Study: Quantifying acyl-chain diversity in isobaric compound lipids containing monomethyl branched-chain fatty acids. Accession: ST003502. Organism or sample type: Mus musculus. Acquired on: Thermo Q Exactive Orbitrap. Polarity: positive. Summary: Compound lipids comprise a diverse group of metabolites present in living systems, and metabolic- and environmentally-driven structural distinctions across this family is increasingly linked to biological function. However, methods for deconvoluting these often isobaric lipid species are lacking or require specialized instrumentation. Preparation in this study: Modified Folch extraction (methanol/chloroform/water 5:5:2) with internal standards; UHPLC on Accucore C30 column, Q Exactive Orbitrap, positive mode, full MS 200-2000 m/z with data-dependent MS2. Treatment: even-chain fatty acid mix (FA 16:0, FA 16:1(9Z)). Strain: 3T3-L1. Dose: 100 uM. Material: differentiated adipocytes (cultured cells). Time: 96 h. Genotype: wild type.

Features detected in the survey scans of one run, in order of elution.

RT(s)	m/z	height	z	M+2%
1101	806.470	3.7e5	1	13
1101	870.522	1.9e5	-	-
1101	806.569	1.0e6	1	-
1101	436.329	3.4e5	-	-
1101	724.490	2.7e5	1	-
1101	713.494	2.1e5	1	-
1101	828.550	2.4e5	1	-
1105	236.083	3.1e5	-	-
1105	750.506	4.9e5	1	-
1105	608.464	3.1e5	1	-
1105	662.474	2.6e5	1	-
1106	483.343	2.6e5	-	-
1106	573.487	1.7e5	1	-
1106	720.495	2.6e5	1	-
1107	531.407	6.8e5	-	-
1107	391.262	2.3e5	1	-
1107	632.527	2.0e5	-	-
1107	618.512	1.9e5	1	-
1107	553.389	3.0e5	-	-
1108	792.553	1.3e6	1	14
1108	814.535	2.8e5	1	20
1108	532.410	2.4e5	-	-
1108	677.558	1.9e5	-	-
1110	778.535	1.5e6	1	-
1110	742.537	5.6e5	1	14
1111	800.442	1.9e5	1	-
1112	732.454	1.2e6	1	10
1112	1375.974	2.9e5	1	49
1112	1397.957	2.7e5	1	36
1112	1419.938	1.9e5	1	-
1112	547.471	6.5e5	-	-
1112	789.611	2.1e5	1	-
1112	726.444	1.7e5	1	-
1112	611.503	1.7e5	1	-
1112	698.555	1.7e5	1	-
1113	714.503	5.9e5	1	-
1113	818.568	5.3e5	1	19
1113	481.472	2.8e5	1	-
1113	750.544	1.8e5	1	-
1114	456.477	1.8e5	-	-
1115	760.488	1.6e6	1	10
1115	782.469	4.6e5	1	-
1115	704.521	2.5e5	1	-
1116	711.540	2.5e6	1	11
1116	549.488	3.4e5	1	-
1116	597.486	1.8e5	1	-
1117	818.509	3.4e5	1	-
1117	703.574	3.5e5	1	-
1117	870.523	2.3e5	1	20
1118	640.586	1.0e6	1	11
1118	857.515	1.8e5	1	-
1119	575.502	1.0e6	1	9
1119	828.550	8.1e5	1	17
1119	764.522	6.6e5	1	-
1119	903.496	1.8e5	1	-
1119	1498.080	1.7e5	1	-
1120	1194.817	1.6e6	1	32
1120	859.531	7.4e5	1	19
1120	881.514	6.2e5	1	15
1120	876.557	5.5e5	1	16
1120	1199.773	2.9e5	1	35
1120	688.525	1.8e5	-	-
1120	1222.847	3.4e5	1	38
1120	1458.049	2.6e5	1	38
1121	756.496	8.1e5	1	12
1121	808.507	7.8e5	1	12
1121	798.477	4.0e5	1	39
1121	1436.068	3.4e5	1	50
1121	741.022	2.8e5	-	-
1121	738.542	2.2e5	1	-
1122	929.512	1.9e5	1	-
1123	885.548	6.4e5	1	20
1123	907.529	5.7e5	1	20
1123	902.574	5.7e5	1	-
1124	1462.082	1.9e5	1	-
1124	754.027	1.9e5	-	-
1124	1484.065	1.7e5	1	71
1125	783.571	1.1e6	1	6
1125	750.505	1.0e6	1	-
1125	790.534	9.9e5	1	14
1125	741.551	8.0e5	1	-
1125	720.496	2.0e5	1	-
1125	1488.099	1.7e5	1	-
1126	714.506	1.7e6	1	12
1126	715.574	1.4e6	1	-
1126	782.511	7.0e5	1	22
1126	834.522	6.6e5	1	16
1126	687.558	6.2e5	1	-
1126	673.542	5.3e5	1	10
1126	586.437	4.6e5	1	-
1126	714.542	4.1e5	1	-
1126	824.493	3.6e5	1	45
1126	737.556	3.2e5	1	-
1126	767.035	2.9e5	1	-
1126	772.486	2.2e5	1	-
1126	737.492	1.7e5	-	-
1126	549.487	5.9e5	1	10
1127	998.287	5.5e5	1	86
1127	764.558	4.7e5	1	-
1127	851.512	1.8e5	1	-
1128	794.568	2.5e6	1	12
1128	816.550	5.2e5	1	15
1128	736.488	3.6e5	-	-
1129	536.164	2.5e5	1	46
1129	798.506	2.2e5	1	-
1130	776.521	1.0e6	1	-
1130	746.511	5.7e5	1	16
1130	769.499	2.0e5	-	-
1131	666.602	7.1e5	1	11
1131	726.506	4.8e5	1	-
1131	236.083	3.1e5	-	-
1131	730.478	2.3e5	-	-
1131	820.582	1.7e5	1	-
1132	708.495	8.4e5	1	11
1133	782.470	5.7e5	1	10
1133	760.487	1.4e6	1	13
1133	716.555	3.0e5	1	-
1133	706.537	2.8e5	1	-
1135	786.504	7.0e5	1	14
1135	708.538	5.8e5	1	10
1135	587.502	2.7e5	-	-
1135	686.556	2.5e5	-	-
1135	313.273	2.4e5	1	-
1135	767.574	1.7e5	-	-
1136	808.484	2.5e5	1	-
1136	694.495	2.3e5	1	-
1136	613.518	2.3e5	1	-
1136	776.557	1.9e5	1	-
1136	607.390	1.8e5	1	-
1136	668.545	1.8e5	1	-
1136	734.512	2.4e5	1	-
1137	676.490	2.0e6	1	7
1137	698.472	4.8e5	1	10
1137	720.454	1.7e5	1	-
1139	770.568	2.1e6	1	-
1139	339.289	9.4e5	1	-
1139	844.525	3.0e5	1	50
1139	685.623	2.3e5	1	-
1139	886.510	1.7e5	1	50
1139	854.565	6.3e5	1	19
1139	792.549	2.9e5	-	-
1139	896.537	2.6e5	1	16
1140	797.530	2.1e5	-	-
1140	778.535	1.4e6	1	-
1140	726.506	1.2e6	1	-
1140	691.574	4.6e5	1	10
1140	696.496	3.6e5	1	-
1140	759.563	2.3e5	-	-
1140	748.488	2.2e5	1	-
1140	601.518	1.8e5	1	-
1141	534.501	2.2e5	1	-
1142	724.487	1.4e6	1	-
1142	746.470	4.1e5	1	-
1142	561.487	2.6e5	1	-
1142	533.417	2.0e5	1	-
1142	885.547	1.9e5	1	-
1142	907.530	1.8e5	1	-
1142	484.508	1.7e5	-	-
1142	820.524	1.7e5	-	-
1143	804.548	2.0e6	1	-
1143	625.518	8.0e5	1	10
1144	752.521	1.9e6	1	-
1144	522.596	6.7e5	1	-
1144	786.539	6.4e5	1	14
1144	884.605	5.9e5	1	-
1144	744.495	5.0e5	1	-
1144	672.495	4.7e5	1	-
1144	774.503	3.4e5	1	-
1144	692.618	2.8e5	1	-
1144	796.509	2.6e5	-	-
1145	722.510	1.1e6	1	-
1145	589.518	2.7e5	1	-
1145	844.612	2.2e5	1	-
1145	520.508	2.0e5	-	-
1145	727.036	1.9e5	-	-
1145	862.623	1.0e6	1	19
1145	793.544	5.4e5	-	-
1145	1409.096	5.1e5	1	44
1145	721.584	4.3e5	1	-
1145	816.549	3.5e5	1	-
1145	820.583	3.0e5	1	-
1145	1431.082	2.9e5	1	-
1145	726.056	2.0e5	-	-
1146	741.528	1.3e6	1	16
1146	1428.123	1.1e6	1	41
1147	1406.140	2.1e6	1	38
1147	790.572	1.7e6	1	-
1147	704.640	4.1e5	-	-
1147	704.525	4.0e5	-	-
1147	1091.830	3.9e5	-	-
1148	613.517	1.4e6	1	-
1148	1457.101	1.4e6	1	42
1148	1106.319	4.4e5	-	-
1148	890.573	4.2e5	-	-
1148	873.546	3.3e5	-	-
1148	822.521	2.9e5	-	-
1148	1106.820	2.8e5	-	-
1148	740.551	2.3e5	-	-
1149	770.508	1.2e6	-	-
1149	554.476	6.6e5	1	-
1149	1472.594	2.7e5	-	-
1150	1486.079	2.1e6	1	48
1150	702.541	9.9e5	-	-
1150	1461.136	9.0e5	1	36
1150	698.555	5.2e5	-	-
1150	1120.306	4.0e5	2	-
1150	753.561	4.9e5	-	-
1150	755.037	4.4e5	-	-
1150	245.084	4.4e5	-	-
1150	244.118	1.9e5	-	-
1151	733.610	1.2e6	-	-
1151	570.546	5.8e5	1	-
1152	563.502	3.5e5	-	-
1152	1181.752	2.8e5	-	-
1153	738.646	1.3e6	1	-
1153	766.571	1.1e6	1	-
1153	752.556	1.1e6	-	-
1153	1512.094	1.1e6	1	-
1154	734.513	1.7e6	1	13
1154	1496.068	8.5e5	1	44
1154	1522.082	7.9e5	1	43
1154	1536.093	3.8e5	1	-
1154	1133.816	3.3e5	2	-
1154	1546.076	2.7e5	1	-
1154	728.559	2.7e5	-	-
1154	1518.050	2.3e5	-	-
1155	1566.141	1.0e6	1	43
1155	1565.132	3.9e5	-	-
1155	623.503	3.1e5	-	-
1155	823.525	2.0e5	-	-
1155	385.346	2.0e5	-	-
1156	792.587	7.9e5	1	-
1156	778.573	4.4e5	-	-
1156	768.042	3.1e5	-	-
1156	1544.061	2.6e5	-	-
1156	1159.327	2.2e5	-	-
1156	779.543	2.0e5	-	-
1156	714.506	7.5e5	1	-
1156	796.524	6.2e5	1	36
1156	217.107	2.0e5	-	-
1156	781.052	1.7e5	-	-
1157	834.599	2.0e6	1	19
1157	830.565	1.6e6	1	15
1157	786.503	8.4e5	1	15
1157	812.520	6.1e5	1	-
1157	1072.306	6.0e5	1	99
1157	766.595	3.1e5	1	-
1157	760.522	3.0e5	1	-
1157	848.537	2.8e5	1	-
1157	856.581	2.4e5	1	-
1158	740.521	2.2e6	1	-
1158	751.572	1.2e6	1	-
1158	822.521	2.9e5	-	-
1158	839.512	1.7e5	-	-
1159	429.239	1.2e6	-	-
1159	704.555	1.0e6	1	-
1159	803.542	6.8e5	-	-
1159	762.502	3.1e5	1	-
1159	534.500	2.5e5	-	-
1159	861.547	2.5e5	1	-
1159	883.530	2.4e5	-	-
1159	661.527	1.7e5	1	-
1160	414.269	1.8e6	1	-
1160	601.518	1.2e6	1	-
1160	878.574	1.7e5	1	-
1161	518.492	1.6e6	1	5
1161	536.503	9.2e5	1	-
1161	558.485	4.1e5	1	-
1162	720.553	2.5e6	1	-
1162	744.493	2.2e6	1	11
1162	627.534	8.0e5	1	-
1162	754.572	5.1e5	1	-
1162	771.513	4.6e5	1	-
1162	774.503	3.7e5	1	-
1162	430.243	3.5e5	-	-
1162	766.475	3.3e5	1	-
1162	1502.054	2.2e5	1	-
1162	581.492	2.2e5	1	-
1162	548.516	2.1e5	1	-
1162	736.586	1.8e5	1	-
1162	904.590	1.8e5	1	-
1162	887.563	1.7e5	1	-
1163	780.588	5.1e5	1	-
1163	638.607	3.2e5	1	-
1163	738.528	3.3e5	1	-
1164	806.566	1.3e6	1	-
1164	520.508	9.0e5	1	-
1164	435.321	6.9e5	-	-
1164	538.519	4.3e5	1	-
1164	812.555	3.6e5	1	-
1164	264.268	3.6e5	-	-
1164	1480.115	2.6e5	1	-
1165	792.610	4.0e5	1	-
1165	734.470	3.0e5	1	-
1165	1448.069	2.5e5	1	-
1165	1422.121	2.3e5	1	-
1165	1438.019	2.0e5	-	-
1165	1470.046	1.9e5	1	-
1166	712.488	2.6e6	1	9
1166	549.487	1.3e6	1	6
1166	1380.004	4.5e5	1	41
1166	791.625	3.1e5	-	-
1166	391.257	2.7e5	-	-
1166	1401.988	2.7e5	1	27
1166	777.610	2.6e5	1	-
1166	1474.083	2.4e5	1	-
1166	447.395	2.2e5	-	-
1166	846.600	1.9e5	-	-
1167	816.589	1.3e6	1	-
1167	1406.022	5.1e5	1	44
1167	842.566	2.8e5	1	-
1167	1428.002	2.6e5	1	-
1167	818.625	2.2e5	1	-
1167	391.262	2.0e5	-	-
1168	1430.019	6.1e5	1	64
1168	580.492	2.5e5	-	-
1168	1452.002	2.5e5	1	96
1168	817.641	2.4e5	-	-
1168	784.487	2.2e5	1	-
1169	738.503	1.8e6	1	-
1169	762.503	1.8e6	1	-
1169	668.618	1.5e6	1	11
1169	660.495	1.0e6	1	9
1169	575.503	7.9e5	1	-
1169	1456.035	6.9e5	1	56
1169	599.502	5.2e5	1	-
1169	842.623	5.0e5	1	25
1169	1478.017	3.3e5	1	101
1169	841.643	2.4e5	-	-
1169	732.494	2.2e5	1	-
1169	803.626	1.8e5	-	-
1169	824.576	1.8e5	1	-
1169	548.467	1.7e5	-	-
1169	727.571	1.2e6	1	-
1169	603.534	9.8e5	1	9
1169	1482.049	4.0e5	1	61
1169	868.639	3.6e5	1	-
1169	625.518	3.0e5	-	-
1169	506.419	2.3e5	-	-
1169	750.559	2.2e5	-	-
1169	863.562	1.7e5	-	-
1170	788.518	1.3e6	1	-
1170	1506.049	3.3e5	1	75
1170	1436.067	2.0e5	1	-
1170	1532.064	1.7e5	1	74
1171	792.552	2.2e6	1	-
1171	466.379	2.9e5	-	-
1171	1478.114	2.2e5	1	-
1172	736.526	1.6e6	1	-
1172	540.534	1.5e6	1	-
1172	758.509	6.5e5	1	-
1172	1440.099	5.0e5	1	40
1172	686.511	4.9e5	1	24
1172	1486.082	2.5e5	1	-
1172	778.573	2.5e5	-	-
1172	494.410	2.2e5	-	-
1172	814.534	1.9e5	1	-
1172	391.305	1.7e5	-	-
1173	834.600	1.1e6	1	-
1174	690.542	1.9e6	1	-
1174	830.566	1.3e6	1	-
1174	1528.128	2.3e5	1	-
1174	1505.134	1.9e5	-	-
1174	932.619	1.7e5	-	-
1174	1512.097	1.7e5	1	-
1175	887.563	1.7e6	1	18
1175	904.590	1.4e6	1	16
1175	1466.116	8.9e5	1	43
1175	909.546	8.9e5	1	14
1175	836.539	5.2e5	1	-
1175	819.604	4.2e5	-	-
1175	739.572	9.1e5	1	-
1175	1554.143	6.2e5	1	66
1175	569.496	2.1e5	-	-
1175	554.560	1.9e5	-	-
1175	653.548	1.7e5	-	-
1176	509.503	2.0e6	1	11
1176	596.608	6.5e5	1	-
1176	1530.145	5.5e5	1	51
1176	1580.159	1.9e5	-	-
1176	1655.104	1.8e5	-	-
1177	610.623	9.1e5	1	12
1177	1504.128	2.6e5	-	-
1177	582.592	2.0e5	-	-
1177	804.622	2.0e5	-	-
1177	1141.334	2.0e5	2	-
1178	794.565	2.5e6	-	-
1178	1518.148	2.1e6	1	43
1178	784.525	1.0e6	1	21
1178	1462.121	6.9e5	1	-
1178	568.493	4.9e5	-	-
1178	1540.138	3.4e5	1	-
1178	1488.128	2.5e5	-	-
1178	773.514	1.9e5	-	-
1178	620.645	1.9e5	-	-
1179	811.602	1.8e6	1	8
1179	1512.138	8.7e5	1	88
1179	769.053	4.4e5	-	-
1179	1545.165	2.8e5	-	-
1179	782.061	2.5e5	-	-
